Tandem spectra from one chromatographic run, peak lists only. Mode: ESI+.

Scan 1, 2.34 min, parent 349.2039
80.057 35
95.009 27
107.049 25
109.066 28
111.083 25
125.063 26
139.040 49
144.123 32
149.135 31
154.063 27
154.095 34
159.078 29
160.136 31
174.152 31
178.176 32
183.155 29
185.045 30
185.081 100
188.114 35
211.078 31
218.173 28
237.029 38
256.081 40
273.059 34
277.106 30
287.025 37
289.038 32
295.143 27
302.290 32
303.045 30
304.078 40
311.123 50
318.994 30
333.094 28
346.227 25
347.090 35

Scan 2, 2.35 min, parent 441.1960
120.082 59
130.070 100
149.012 45
156.075 72
185.078 51
188.092 65
195.985 46
196.941 59
200.132 52
207.089 55
241.140 44
248.097 68
249.154 62
254.056 44
255.037 56
261.050 61
274.090 73
275.845 70
281.095 39
289.106 45
308.117 45
329.179 39
330.057 56
336.959 65
340.875 48
350.767 38
352.188 38
365.099 54
393.247 37
401.294 59
417.732 63
423.102 59
425.203 59
439.192 51
439.221 72
439.263 42

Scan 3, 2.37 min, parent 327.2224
77.936 26
107.049 36
109.097 40
126.975 62
133.087 75
136.073 45
147.075 42
153.922 25
165.074 50
169.128 33
181.128 41
183.118 47
197.129 47
221.146 42
229.143 32
231.807 45
239.081 35
239.139 43
244.026 59
249.123 26
255.915 25
259.070 38
262.080 35
265.085 31
265.146 41
269.105 47
281.179 43
283.175 25
284.345 41
285.278 100
289.055 44
290.203 37
291.041 25
311.093 38
325.163 40
325.277 35

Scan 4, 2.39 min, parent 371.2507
118.073 18
131.103 51
132.875 40
133.087 100
173.151 48
177.119 54
190.058 40
198.178 43
200.133 58
211.115 66
239.152 49
249.098 45
267.127 63
270.985 33
279.077 38
295.191 25
309.078 40
311.027 40
317.117 29
327.206 63
332.187 57
333.101 37
356.166 54
363.834 66
364.704 46
369.065 36
369.141 35
369.188 67
369.222 45
369.309 35

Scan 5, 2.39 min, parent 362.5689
100.041 86
115.048 63
126.093 78
133.086 75
143.116 100
146.130 70
163.076 78
167.963 79
168.100 68
171.112 67
177.088 62
182.972 65
185.170 73
197.171 67
213.165 70
232.090 60
235.094 71
250.812 87
251.093 63
255.060 81
255.142 75
263.145 59
283.034 65
288.095 90
288.893 60
312.193 83
333.170 70
343.116 62
343.175 73
345.247 62
356.233 68
360.131 76

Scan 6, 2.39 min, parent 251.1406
103.875 7
116.000 80
116.056 72
120.082 58
137.118 7
138.969 63
149.060 58
153.012 47
169.118 61
190.164 58
192.024 49
193.129 61
203.046 42
211.963 70
215.099 51
217.102 100
218.118 46
218.156 68
232.086 62
232.220 54
233.115 41
239.118 51
249.107 58
249.233 57

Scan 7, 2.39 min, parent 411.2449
97.027 9
115.914 9
119.057 12
125.059 12
143.999 12
156.078 14
173.127 12
174.084 10
201.051 10
219.215 9
223.113 10
240.143 15
243.231 8
254.158 8
261.137 8
266.107 8
293.218 9
295.191 11
305.151 8
306.164 10
323.220 9
324.212 11
337.028 13
340.394 16
349.192 10
368.232 11
373.063 17
377.303 8
384.192 14
391.205 8
408.748 13
409.042 9
409.181 100

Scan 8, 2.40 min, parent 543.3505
131.044 42
143.116 54
144.064 42
151.045 43
167.072 39
225.118 52
229.119 55
252.166 42
257.085 54
268.156 39
281.129 100
283.113 48
297.153 59
313.157 57
318.018 62
321.202 53
323.185 40
324.313 45
327.204 42
344.655 43
368.660 47
376.160 51
393.010 42
408.052 50
409.183 68
414.210 45
421.107 39
422.714 49
432.946 41
475.391 61
501.002 53
510.017 67
515.203 47
525.280 54
528.293 83
541.286 45

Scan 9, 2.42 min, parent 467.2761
119.085 100
150.964 56
177.058 82
185.040 82
186.024 60
197.056 82
204.073 58
207.072 56
213.112 63
216.955 68
223.098 77
251.124 88
253.099 56
255.712 70
281.095 88
283.178 63
287.089 51
297.095 82
318.181 65
318.998 75
340.104 60
342.984 63
354.759 82
398.068 70
399.666 58
413.072 70
422.722 61
447.248 65
447.387 54
449.199 86
450.398 75
455.196 63
456.381 58
462.874 98
464.241 65
465.194 75

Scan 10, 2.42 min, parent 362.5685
107.086 65
124.041 65
129.103 44
130.068 59
134.119 47
156.097 81
170.038 68
171.117 76
174.084 78
190.002 78
200.147 62
201.119 60
204.074 78
209.050 78
213.164 75
219.100 56
223.006 46
234.996 100
237.079 81
250.078 46
266.123 49
288.930 51
293.123 71
300.042 66
303.024 46
306.167 53
328.140 62
345.124 68
347.202 63
347.228 54
347.855 66
358.822 88
359.735 68
359.822 90
360.184 56
360.213 65

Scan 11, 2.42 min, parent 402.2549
112.054 47
116.079 35
123.114 35
147.067 41
173.130 32
197.123 45
207.141 36
219.106 38
225.103 50
225.152 52
228.135 38
238.118 49
246.154 35
258.814 34
267.016 40
287.164 45
299.129 45
299.732 35
301.678 34
313.122 34
351.202 43
358.087 36
359.093 53
364.096 45
365.000 40
383.704 38
384.188 33
385.206 100
385.292 45
386.204 33
387.216 32
388.243 40
392.194 41
392.750 35
396.442 55
400.197 39

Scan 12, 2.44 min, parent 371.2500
133.082 32
135.118 31
150.092 33
151.097 8
160.093 7
165.837 8
177.113 100
214.005 34
216.033 39
221.137 29
221.910 24
222.118 34
227.177 20
235.076 20
246.007 39
261.089 30
261.166 7
276.169 20
309.165 33
327.196 19
331.063 33
351.072 20
355.152 36
369.179 33
369.313 26

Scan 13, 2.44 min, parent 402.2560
103.035 39
107.051 33
120.082 59
121.052 38
123.117 28
133.086 53
158.980 53
159.085 30
166.083 49
175.099 35
191.099 43
221.084 28
235.118 41
255.113 29
265.065 31
312.674 37
316.140 28
325.119 29
327.204 47
329.060 34
339.202 33
340.155 34
341.022 28
341.066 34
345.147 37
358.682 41
359.655 49
367.194 60
369.201 34
379.211 38
384.187 39
385.203 100
386.211 31
399.200 47
399.292 33
400.167 33

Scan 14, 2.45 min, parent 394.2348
110.076 36
130.052 100
162.073 73
186.111 71
193.120 60
195.075 67
201.125 55
209.079 75
213.112 75
240.089 75
242.124 60
249.981 36
265.211 84
267.149 53
272.185 78
279.852 87
283.952 75
286.776 84
303.083 82
330.666 31
352.192 89
359.406 80
369.095 58
369.202 60
369.883 60
375.218 87
375.369 96
376.240 73
379.164 87
388.082 45
389.664 33

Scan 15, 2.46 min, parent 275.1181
107.092 28
108.079 21
115.059 18
116.051 24
127.840 25
128.061 15
129.071 18
139.037 19
144.088 16
152.049 20
154.068 24
155.074 36
156.086 15
158.972 25
159.093 56
163.114 22
167.074 22
170.090 28
173.061 21
184.073 17
185.080 25
188.071 10
189.076 21
189.997 23
194.897 9
198.054 23
202.088 100
205.072 14
225.883 15
238.137 14
239.034 12
240.069 24
241.011 15
243.153 24
253.077 21
258.078 18

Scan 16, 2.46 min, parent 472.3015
78.056 16
95.051 22
96.868 18
129.105 17
131.073 22
155.065 28
177.109 15
185.040 19
190.845 14
217.061 20
217.111 13
260.167 18
261.133 15
265.163 14
271.706 15
279.799 18
283.151 17
305.155 12
317.057 18
323.170 17
327.063 13
351.949 28
354.065 14
372.233 13
383.065 17
386.218 13
411.222 28
414.225 16
432.482 13
435.343 17
454.241 13
455.247 100
456.247 32
469.158 13
469.332 15
470.216 15

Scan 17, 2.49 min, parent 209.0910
104.029 53
116.062 53
124.079 31
125.003 75
148.087 51
151.113 61
153.135 90
160.996 71
161.089 57
165.066 76
175.083 94
181.133 76
183.048 100
188.983 63
191.151 59
207.098 76

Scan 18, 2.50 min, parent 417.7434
94.943 46
97.072 46
116.034 78
120.080 39
129.101 39
134.044 50
139.075 40
141.108 50
181.087 39
184.072 40
199.072 38
211.049 38
224.107 38
228.171 48
231.111 60
235.118 39
243.110 49
249.129 37
253.090 41
287.214 40
298.132 46
321.826 49
352.167 46
360.195 39
366.043 44
372.997 47
384.451 62
403.474 50
404.982 42
407.240 56
413.214 100
413.467 97
413.719 55
415.206 44
415.750 43
416.229 41

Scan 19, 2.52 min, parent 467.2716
115.089 77
116.071 90
132.103 73
137.055 63
166.068 52
182.131 77
187.081 81
199.013 71
213.109 81
226.128 48
255.743 84
279.123 63
281.132 52
284.153 53
287.157 58
305.096 50
313.005 65
340.012 81
340.978 79
364.058 89
378.653 69
381.703 66
389.106 79
404.130 74
405.175 61
406.959 53
434.202 50
447.290 68
448.267 86
448.411 58
452.808 48
455.263 69
460.259 100
460.313 58
464.039 63
465.189 56

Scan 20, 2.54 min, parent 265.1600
95.086 47
103.053 60
104.058 53
109.062 60
111.013 57
111.049 49
112.087 48
129.068 46
137.134 54
152.066 53
155.109 55
157.069 37
159.085 37
159.115 48
161.102 45
161.142 47
171.127 66
175.073 43
181.814 67
187.114 35
193.086 51
193.120 52
207.224 45
211.108 63
221.032 55
223.142 67
227.078 61
227.108 39
229.124 53
232.134 75
242.084 100
247.113 49
247.135 66
249.119 63
251.099 71
253.166 42

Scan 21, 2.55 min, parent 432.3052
86.048 4
132.105 4
133.063 4
133.088 13
175.101 4
177.112 17
221.139 7
223.151 5
255.002 5
264.159 4
265.163 6
266.259 4
272.103 5
272.172 4
289.194 6
293.695 4
300.117 4
327.150 5
327.199 5
329.183 4
344.116 4
353.223 4
371.132 4
371.235 8
372.671 6
385.417 4
393.057 5
397.243 5
397.267 4
413.230 4
415.254 100
415.320 5
415.348 4
416.258 39
430.258 8
430.308 4

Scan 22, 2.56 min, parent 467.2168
78.082 55
122.079 41
176.117 51
181.052 51
188.073 73
226.179 44
236.096 78
247.035 54
247.110 59
249.097 55
266.152 60
268.080 55
279.113 55
283.077 34
295.150 46
298.107 48
300.142 48
313.090 55
315.086 33
337.112 40
351.956 37
370.886 33
374.132 44
396.148 37
397.207 84
425.081 38
439.767 67
443.514 43
449.199 55
451.209 30
464.185 46
464.301 51
465.102 43
465.185 100
465.225 72

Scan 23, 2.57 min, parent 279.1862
108.054 60
112.087 57
121.083 66
127.054 62
157.198 29
157.950 28
166.095 52
167.051 100
167.098 52
171.119 62
173.079 57
175.115 69
192.032 65
193.079 77
197.170 68
197.193 18
219.059 82
221.031 62
226.143 57
234.070 58
236.053 62
247.104 55
256.103 88
259.166 65
279.185 88

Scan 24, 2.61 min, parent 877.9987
115.091 84
217.084 87
218.097 69
298.135 69
383.201 88
414.185 73
433.078 88
442.133 72
483.178 66
507.199 72
515.086 84
579.169 76
587.267 69
604.820 79
610.354 75
610.865 65
624.311 76
641.024 65
649.892 66
661.828 71
667.888 88
698.365 66
703.376 68
711.379 99
717.911 73
745.389 66
757.412 76
758.886 68
768.411 71
786.388 84
825.949 75
865.613 100
868.935 93
871.425 69
875.862 75
875.990 66

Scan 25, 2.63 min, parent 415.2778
85.083 17
133.086 100
134.089 13
154.953 13
177.113 72
178.110 12
179.121 12
195.128 15
197.123 17
205.155 11
210.887 16
220.094 14
220.141 14
221.140 26
222.153 17
234.115 12
239.145 14
246.151 12
253.112 14
265.146 12
265.168 24
266.172 13
284.187 13
312.720 16
320.981 15
323.220 13
327.206 25
327.247 19
343.079 13
357.952 17
372.229 15
373.797 14
394.902 14
396.691 12
397.112 14
413.209 13

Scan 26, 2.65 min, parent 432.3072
129.102 9
133.083 9
164.885 8
176.059 9
177.111 11
216.041 8
221.143 8
234.076 9
245.134 10
256.122 9
260.115 8
267.182 10
273.819 13
292.077 9
309.193 10
312.798 9
319.193 9
324.778 9
343.168 11
350.170 9
353.107 10
353.212 12
370.047 13
370.155 13
371.223 9
372.244 14
373.916 8
377.229 9
378.150 9
388.109 9
397.250 16
401.230 13
415.255 100
416.256 43
417.264 9
426.256 11

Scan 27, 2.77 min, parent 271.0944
111.032 78
123.075 57
129.056 52
136.031 79
144.059 67
145.016 49
155.072 58
161.089 67
165.850 51
167.069 60
168.056 63
172.086 40
183.872 34
183.915 34
191.101 54
210.162 43
211.207 49
211.972 66
225.037 40
225.077 100
230.757 40
230.941 52
233.072 60
240.103 82
244.271 69
247.101 57
249.113 45
250.736 30
251.116 66
257.072 69
261.130 61
269.111 42
269.134 43

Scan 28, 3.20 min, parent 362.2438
119.087 27
122.081 30
129.060 36
133.088 100
134.107 42
137.062 34
146.096 40
155.097 58
177.113 58
194.014 32
199.117 30
199.137 35
221.139 66
222.151 32
243.145 32
244.163 34
245.140 34
250.083 33
265.173 62
267.787 34
268.094 28
296.074 30
296.677 44
305.162 28
307.670 34
309.225 32
320.087 33
326.234 46
343.168 26
345.232 34
351.054 30
351.207 28
355.242 26
359.829 37
360.197 58
360.717 68

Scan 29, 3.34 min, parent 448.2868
133.090 27
144.085 21
200.039 19
233.081 29
239.147 32
241.133 76
254.138 27
265.162 20
285.166 21
305.151 24
307.182 19
307.673 29
329.193 18
330.198 18
385.221 18
388.156 19
404.730 22
413.207 21
415.254 24
415.721 18
418.456 17
425.729 20
428.790 23
436.782 27
437.232 68
437.276 35
439.251 30
439.753 100
440.257 29
442.191 19
445.227 27
445.990 20
446.071 20
446.250 34

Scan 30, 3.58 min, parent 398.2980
103.076 76
104.076 26
129.092 25
147.101 50
173.117 36
174.122 24
175.094 24
177.095 24
191.128 25
192.860 30
196.108 23
205.066 25
236.163 25
239.080 27
267.312 31
278.097 36
279.183 22
294.197 23
303.090 27
305.189 40
306.198 23
309.015 25
323.202 22
339.220 22
350.111 25
357.112 33
357.379 22
378.358 22
381.251 100
382.257 54
383.287 22
390.218 23
395.839 22
396.212 27
396.269 27
396.354 23

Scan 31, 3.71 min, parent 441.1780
124.086 37
133.089 100
147.103 37
167.064 41
168.102 47
177.119 39
181.050 36
185.118 45
199.126 60
210.110 37
221.137 39
223.101 39
233.069 44
234.137 44
238.189 58
242.840 48
243.154 53
244.816 51
291.116 36
291.163 62
308.169 39
331.190 41
355.100 52
366.191 40
389.291 41
393.231 41
395.123 41
399.224 37
407.120 50
412.162 37
437.259 38
438.247 89
438.285 36
438.483 70
439.206 40
439.236 39

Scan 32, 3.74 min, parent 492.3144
112.047 68
125.092 74
149.060 68
155.077 66
177.117 92
189.068 65
211.072 65
215.101 79
224.044 73
254.037 84
254.135 100
254.164 77
256.964 81
267.156 82
291.027 69
307.178 84
314.211 85
322.162 77
329.100 68
330.162 66
375.928 76
377.113 82
382.185 79
387.143 100
403.234 77
435.069 71
437.063 89
449.242 71
450.241 68
457.231 82
464.275 87
469.241 89
470.242 71
478.233 76
489.267 100
490.239 79

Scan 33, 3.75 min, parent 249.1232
114.896 25
115.052 48
115.101 21
121.065 79
133.886 50
154.985 82
158.990 77
163.032 77
171.119 100
189.024 98
201.085 89
205.158 84
213.126 73
213.789 36
218.091 57
218.994 66
219.159 39
223.023 71
227.141 71
229.037 75
229.079 84
231.141 82
247.241 70

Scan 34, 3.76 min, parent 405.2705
189.125 64
192.918 52
214.109 70
221.134 51
237.152 78
245.246 51
249.079 55
251.118 70
251.146 60
265.091 54
268.067 60
270.049 48
303.173 54
308.054 63
309.085 76
309.172 79
313.703 85
323.181 46
341.114 57
345.183 55
348.103 76
349.192 66
349.828 78
360.191 100
365.202 66
367.167 63
368.449 70
388.137 55
388.215 52
395.452 55
403.081 60
403.134 46
403.162 48
403.213 61
403.241 85
403.290 63

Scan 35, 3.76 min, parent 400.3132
143.181 44
147.105 41
162.106 42
171.085 42
185.154 44
194.089 27
211.034 27
212.215 50
247.098 30
254.180 31
265.173 39
277.165 41
289.685 16
299.132 36
306.171 27
320.076 50
321.212 36
330.108 28
340.394 26
341.070 31
347.216 66
348.270 39
355.182 46
365.179 32
365.864 20
366.092 37
373.162 40
381.120 24
382.193 32
382.232 17
382.812 25
383.150 43
383.261 100
384.347 25
386.872 36
398.191 30

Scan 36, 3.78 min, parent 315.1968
129.887 61
141.155 23
156.164 65
173.093 67
182.130 81
187.119 100
192.084 95
202.867 86
211.080 56
212.093 47
215.118 91
253.007 58
253.713 100
263.196 46
272.274 77
277.119 47
279.137 81
279.197 39
281.162 91
299.208 56
313.164 65
313.206 91

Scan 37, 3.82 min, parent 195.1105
89.094 85
109.095 47
109.116 46
110.974 51
116.960 58
123.110 47
125.094 59
135.885 27
150.063 65
151.040 28
151.074 18
151.113 72
152.943 43
153.022 78
159.050 86
161.150 58
164.079 84
169.066 68
169.973 64
170.973 58
174.050 72
177.090 49
179.074 69
192.976 57
193.087 51
193.159 100

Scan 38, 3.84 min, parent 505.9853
133.086 24
134.086 34
155.099 22
163.078 20
173.077 19
177.056 20
177.112 55
199.126 100
221.143 45
232.122 25
233.091 21
243.152 19
247.151 20
264.250 20
265.166 22
267.182 19
274.175 19
287.184 25
310.188 23
324.201 23
388.914 22
407.140 25
448.651 22
461.168 19
467.273 26
479.326 19
484.284 19
491.766 22
504.297 19
505.987 21

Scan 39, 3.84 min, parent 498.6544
111.046 27
133.093 32
167.072 32
173.076 28
176.979 32
183.093 30
186.124 28
193.095 27
203.111 25
215.121 30
217.106 100
220.073 27
221.144 34
237.079 31
243.151 43
264.107 35
282.124 25
285.087 32
287.126 26
287.177 29
295.201 26
299.088 25
302.176 32
327.117 27
353.225 24
391.016 41
393.105 27
396.172 28
435.164 25
435.243 30
439.238 25
456.313 30
461.078 26
473.285 26
493.285 33
496.288 28

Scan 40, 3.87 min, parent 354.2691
76.945 28
99.940 26
103.073 67
111.079 31
147.104 35
175.154 36
183.104 33
191.098 28
191.128 30
205.957 20
207.135 25
211.089 24
221.146 39
226.089 41
233.063 39
234.936 34
241.100 21
252.084 40
253.131 35
255.095 31
256.125 31
263.067 25
274.106 10
279.184 34
279.956 13
281.196 29
293.290 29
299.126 23
306.153 38
311.181 24
337.226 29
337.803 31
351.223 19
352.220 100
352.254 35

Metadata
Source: Homo sapiens
Instrument: maXis
Preparation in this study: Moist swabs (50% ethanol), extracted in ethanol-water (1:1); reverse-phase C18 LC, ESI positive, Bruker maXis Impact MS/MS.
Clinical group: healthy
Method: electrospray ionization (positive), C18 reverse phase, maXis Impact
Extract: ethanol-water (1:1)
Material: skin swab
Title: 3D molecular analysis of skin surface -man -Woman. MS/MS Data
